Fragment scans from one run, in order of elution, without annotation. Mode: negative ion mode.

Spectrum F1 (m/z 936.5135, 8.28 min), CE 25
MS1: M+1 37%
idx	m/z (Th)	abundance
1	112.9838	100.0
2	180.9718	8.4
3	932.5715	4.6
4	335.7793	4.3
5	728.8316	4.2
6	498.9517	4.0
7	177.9857	3.5

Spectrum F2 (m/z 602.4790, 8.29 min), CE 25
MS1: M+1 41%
idx	m/z (Th)	abundance
1	602.4786	100.0
2	150.6151	1.1

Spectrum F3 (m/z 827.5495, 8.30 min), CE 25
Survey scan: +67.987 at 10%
idx	m/z (Th)	abundance
1	767.5325	100.0
2	302.2186	93.8
3	303.2232	72.1
4	301.2158	69.5
5	279.2296	62.3
6	256.2345	49.3
7	255.2313	44.8
8	766.5305	28.5
9	304.2277	20.3
10	280.2351	20.2
11	257.2359	19.8
12	827.5507	13.6
13	151.8235	12.1
14	159.9894	12.1

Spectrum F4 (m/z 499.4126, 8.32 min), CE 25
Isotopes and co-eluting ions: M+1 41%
idx	m/z (Th)	abundance
1	499.4147	100.0
2	255.2314	22.0
3	125.0953	19.0
4	261.1322	10.8
5	187.0960	9.0
6	243.1212	7.5
7	110.9065	1.9
8	97.0642	1.7
9	114.9165	1.4

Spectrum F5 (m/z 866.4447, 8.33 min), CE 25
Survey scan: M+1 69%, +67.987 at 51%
idx	m/z (Th)	abundance
1	866.4513	100.0
2	534.2124	42.4
3	433.1923	33.5
4	303.2302	24.0
5	221.8784	17.9
6	297.9967	17.6
7	584.2292	17.0
8	243.8648	16.4
9	144.8752	15.9

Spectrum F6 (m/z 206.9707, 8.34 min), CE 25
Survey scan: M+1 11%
idx	m/z (Th)	abundance
1	162.9810	100.0
2	206.9708	43.5
3	118.9912	14.9

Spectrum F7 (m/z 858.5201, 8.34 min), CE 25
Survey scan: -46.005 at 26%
idx	m/z (Th)	abundance
1	858.5178	100.0
2	303.2314	32.7
3	241.0093	32.0
4	255.2294	29.5
5	96.9583	22.9
6	102.9550	19.4
7	391.2242	17.7
8	304.2334	14.2
9	726.1020	14.0
10	256.2351	11.9
11	431.0049	11.7
12	719.9391	10.9
13	647.6810	10.6
14	144.0083	9.7

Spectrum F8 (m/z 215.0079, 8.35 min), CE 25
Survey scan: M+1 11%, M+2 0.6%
idx	m/z (Th)	abundance
1	215.0079	100.0
2	215.0570	0.9

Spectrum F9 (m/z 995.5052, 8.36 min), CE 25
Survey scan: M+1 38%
idx	m/z (Th)	abundance
1	859.5267	100.0
2	305.2467	21.3
3	241.0105	15.9
4	255.2318	14.4
5	110.9114	10.0
6	222.9990	9.5
7	283.8820	8.8
8	682.4586	8.5
9	161.0047	8.4
10	520.2213	8.1
11	105.0621	7.7
12	94.1079	7.5

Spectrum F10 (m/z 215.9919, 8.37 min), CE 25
idx	m/z (Th)	abundance
1	215.9917	100.0
2	144.0071	2.4

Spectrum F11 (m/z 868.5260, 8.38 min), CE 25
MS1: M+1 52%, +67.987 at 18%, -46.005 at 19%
idx	m/z (Th)	abundance
1	112.9838	100.0
2	868.5314	6.1
3	303.2299	5.2
4	255.2312	4.5
5	434.4994	3.8
6	272.1409	3.4

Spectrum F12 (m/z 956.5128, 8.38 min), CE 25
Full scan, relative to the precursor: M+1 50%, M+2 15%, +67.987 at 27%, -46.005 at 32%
idx	m/z (Th)	abundance
1	174.9543	100.0
2	146.9594	29.1
3	118.9645	3.5

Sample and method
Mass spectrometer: Thermo Q Exactive Plus Orbitrap
Run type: pooled QC
Method: negative mode, reversed phase C18
Run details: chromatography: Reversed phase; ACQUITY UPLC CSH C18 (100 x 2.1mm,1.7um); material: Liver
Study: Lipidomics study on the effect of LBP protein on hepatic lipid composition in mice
